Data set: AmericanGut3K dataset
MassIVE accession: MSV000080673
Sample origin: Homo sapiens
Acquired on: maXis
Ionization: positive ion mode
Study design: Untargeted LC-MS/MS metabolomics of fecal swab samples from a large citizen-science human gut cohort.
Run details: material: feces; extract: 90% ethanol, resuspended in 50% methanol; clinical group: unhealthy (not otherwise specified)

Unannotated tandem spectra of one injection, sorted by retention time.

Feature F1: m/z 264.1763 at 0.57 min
85.057; 276 | 88.077; 470 | 97.063; 231 | 136.039; 246 | 166.103; 187 | 184.127; 179 | 192.968; 269 | 193.098; 269 | 202.145; 1000 | 206.113; 202 | 227.973; 246 | 238.024; 202 | 245.056; 194 | 246.170; 284

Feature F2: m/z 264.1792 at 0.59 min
132.102; 53 | 132.960; 37 | 140.101; 62 | 144.101; 76 | 172.956; 57 | 183.122; 124 | 186.043; 62 | 202.142; 375 | 207.078; 57 | 247.169; 46 | 264.180; 1000

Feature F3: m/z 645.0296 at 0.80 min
140.070; 545 | 254.099; 955 | 270.107; 659 | 341.141; 500 | 411.125; 1000 | 427.182; 500 | 440.116; 818 | 445.354; 750 | 481.122; 796 | 530.090; 682 | 543.012; 523 | 546.935; 614 | 555.325; 659 | 569.704; 523

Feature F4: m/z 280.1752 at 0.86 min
118.088; 50 | 121.098; 41 | 138.097; 49 | 151.086; 39 | 154.939; 39 | 188.129; 323 | 189.125; 34 | 218.924; 35 | 225.064; 43 | 232.153; 142 | 233.087; 42 | 238.888; 38 | 251.077; 35 | 280.175; 1000

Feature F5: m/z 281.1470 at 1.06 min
104.069; 94 | 136.064; 104 | 140.105; 104 | 153.062; 70 | 156.100; 121 | 166.105; 72 | 188.127; 1000 | 189.133; 149 | 192.125; 64 | 222.904; 77 | 232.157; 373 | 236.148; 68 | 251.085; 70 | 262.169; 81

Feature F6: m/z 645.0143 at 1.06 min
144.065; 528 | 215.012; 500 | 229.102; 917 | 276.999; 611 | 330.990; 667 | 333.119; 1000 | 344.149; 528 | 402.252; 667 | 424.033; 722 | 472.873; 639 | 538.060; 639 | 550.029; 556 | 624.973; 667 | 642.246; 917

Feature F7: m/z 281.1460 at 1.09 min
82.035; 106 | 88.074; 151 | 97.063; 114 | 136.068; 286 | 145.016; 127 | 148.096; 106 | 162.112; 184 | 166.106; 188 | 188.128; 1000 | 197.131; 114 | 219.191; 131 | 221.080; 135 | 232.156; 588 | 246.227; 106

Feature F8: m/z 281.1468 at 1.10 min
86.062; 154 | 132.958; 118 | 136.068; 281 | 156.889; 136 | 166.108; 202 | 186.933; 88 | 188.130; 1000 | 204.890; 118 | 207.069; 96 | 232.150; 232 | 233.152; 232 | 238.934; 105 | 266.074; 189 | 279.289; 184

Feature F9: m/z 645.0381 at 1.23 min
289.951; 575 | 297.992; 675 | 342.916; 575 | 384.104; 525 | 510.035; 1000 | 576.791; 425 | 607.087; 600

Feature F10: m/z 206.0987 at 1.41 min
117.058; 69 | 118.061; 209 | 136.956; 83 | 144.044; 69 | 144.078; 183 | 146.058; 133 | 156.074; 48 | 159.087; 62 | 160.076; 81 | 169.941; 88 | 170.060; 164 | 171.060; 50 | 188.069; 1000 | 189.071; 71

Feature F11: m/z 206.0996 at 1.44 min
118.063; 145 | 129.105; 84 | 132.075; 104 | 143.071; 104 | 144.081; 166 | 145.085; 51 | 146.059; 372 | 159.089; 60 | 170.063; 48 | 188.069; 1000 | 189.072; 162 | 200.994; 51

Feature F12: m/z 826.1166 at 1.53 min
144.078; 78 | 146.055; 84 | 188.075; 166 | 205.096; 472 | 249.064; 80 | 301.044; 59 | 316.941; 57 | 436.916; 61 | 477.974; 90 | 488.197; 57 | 527.706; 84 | 602.422; 57 | 622.034; 1000 | 669.879; 84

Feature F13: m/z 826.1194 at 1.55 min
112.074; 105 | 188.074; 215 | 205.094; 317 | 206.097; 94 | 270.984; 91 | 351.959; 80 | 538.962; 83 | 558.021; 83 | 568.612; 107 | 584.816; 91 | 609.932; 113 | 622.029; 1000 | 623.027; 174 | 727.937; 102

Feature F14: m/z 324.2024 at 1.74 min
120.085; 101 | 157.002; 199 | 213.125; 104 | 232.153; 420 | 240.985; 149 | 250.125; 116 | 289.224; 104 | 301.004; 98 | 306.019; 110 | 311.894; 101 | 319.016; 581 | 320.019; 238 | 322.191; 179 | 324.201; 1000

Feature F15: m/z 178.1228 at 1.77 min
119.039; 106 | 132.004; 78 | 138.014; 88 | 150.007; 45 | 153.998; 70 | 158.967; 65 | 161.126; 95 | 172.951; 68 | 178.121; 1000

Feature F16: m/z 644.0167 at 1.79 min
226.969; 76 | 240.134; 88 | 267.274; 65 | 318.076; 65 | 379.923; 69 | 387.261; 62 | 436.960; 65 | 477.984; 58 | 486.340; 58 | 496.702; 58 | 515.217; 53 | 602.023; 113 | 641.505; 74 | 644.013; 1000

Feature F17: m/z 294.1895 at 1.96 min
86.094; 52 | 107.088; 58 | 120.083; 65 | 137.959; 52 | 147.078; 58 | 155.079; 70 | 177.106; 55 | 202.141; 172 | 242.025; 52 | 246.163; 94 | 263.087; 50 | 272.896; 58 | 288.072; 64 | 294.190; 1000

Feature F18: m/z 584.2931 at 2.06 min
136.077; 355 | 175.108; 112 | 203.101; 382 | 249.158; 236 | 253.076; 179 | 273.126; 128 | 277.157; 233 | 308.151; 145 | 309.379; 122 | 427.044; 122 | 442.173; 182 | 479.255; 118 | 547.022; 135 | 584.294; 1000

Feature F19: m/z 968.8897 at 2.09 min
126.056; 154 | 169.095; 179 | 200.054; 346 | 255.133; 201 | 256.137; 132 | 259.093; 1000 | 273.145; 296 | 443.161; 107 | 504.183; 164 | 546.181; 145 | 709.975; 101 | 823.913; 132 | 832.464; 182 | 940.369; 116

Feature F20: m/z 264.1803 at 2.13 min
120.079; 490 | 121.087; 72 | 122.081; 87 | 134.998; 67 | 156.078; 67 | 166.165; 110 | 216.157; 270 | 232.017; 81 | 237.982; 72 | 240.139; 90 | 244.143; 81 | 252.106; 70 | 254.122; 99 | 264.183; 1000

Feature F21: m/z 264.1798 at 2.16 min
87.101; 46 | 120.081; 310 | 122.070; 46 | 122.088; 51 | 125.094; 58 | 136.935; 44 | 155.094; 50 | 179.067; 76 | 183.157; 69 | 187.113; 53 | 211.134; 57 | 216.160; 101 | 254.148; 58 | 264.178; 1000

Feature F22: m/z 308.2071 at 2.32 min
133.066; 80 | 171.115; 120 | 173.117; 114 | 186.150; 105 | 188.081; 83 | 195.137; 83 | 213.127; 77 | 216.164; 305 | 217.053; 123 | 217.164; 123 | 258.125; 102 | 261.188; 102 | 292.156; 80 | 308.206; 1000

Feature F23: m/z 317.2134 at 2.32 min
102.091; 1000 | 120.083; 231 | 123.114; 291 | 158.961; 246 | 166.094; 246 | 170.075; 313 | 173.126; 560 | 185.877; 239 | 199.142; 276 | 201.088; 261 | 206.925; 306 | 305.017; 269 | 315.014; 403 | 315.185; 448

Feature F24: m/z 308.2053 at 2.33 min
86.098; 183 | 103.039; 75 | 170.095; 75 | 209.093; 70 | 215.107; 72 | 216.160; 378 | 217.168; 124 | 218.079; 79 | 250.135; 84 | 260.191; 163 | 265.091; 79 | 291.852; 81 | 300.128; 84 | 308.209; 1000

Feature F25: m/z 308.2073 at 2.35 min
87.056; 54 | 132.099; 41 | 147.119; 47 | 157.120; 44 | 200.161; 56 | 216.154; 166 | 237.182; 62 | 245.115; 46 | 250.922; 68 | 261.187; 76 | 274.085; 57 | 279.987; 37 | 304.001; 52 | 308.206; 1000

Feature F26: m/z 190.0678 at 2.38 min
124.030; 52 | 126.048; 63 | 130.046; 57 | 133.026; 48 | 135.046; 46 | 138.049; 52 | 139.050; 260 | 145.017; 48 | 148.058; 106 | 161.065; 674 | 163.029; 104 | 168.052; 123 | 178.004; 46 | 190.069; 1000

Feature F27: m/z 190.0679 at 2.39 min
111.118; 68 | 117.966; 40 | 131.050; 46 | 139.053; 40 | 141.064; 36 | 146.044; 66 | 150.011; 66 | 161.064; 601 | 167.975; 52 | 177.043; 60 | 190.067; 1000

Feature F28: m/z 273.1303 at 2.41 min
84.080; 41 | 110.071; 58 | 127.073; 51 | 203.044; 64 | 213.015; 53 | 226.124; 53 | 228.149; 64 | 273.130; 1000

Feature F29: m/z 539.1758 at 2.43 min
119.073; 62 | 195.058; 53 | 265.118; 53 | 274.075; 54 | 281.045; 74 | 332.109; 53 | 383.100; 69 | 383.289; 57 | 419.225; 74 | 420.246; 57 | 428.047; 67 | 480.825; 51 | 499.371; 54 | 539.172; 1000

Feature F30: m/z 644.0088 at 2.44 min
185.104; 201 | 243.112; 108 | 269.105; 101 | 274.143; 122 | 385.060; 101 | 397.114; 115 | 434.173; 132 | 499.152; 118 | 589.621; 111 | 592.789; 104 | 602.030; 104 | 640.995; 222 | 641.183; 167 | 644.011; 1000
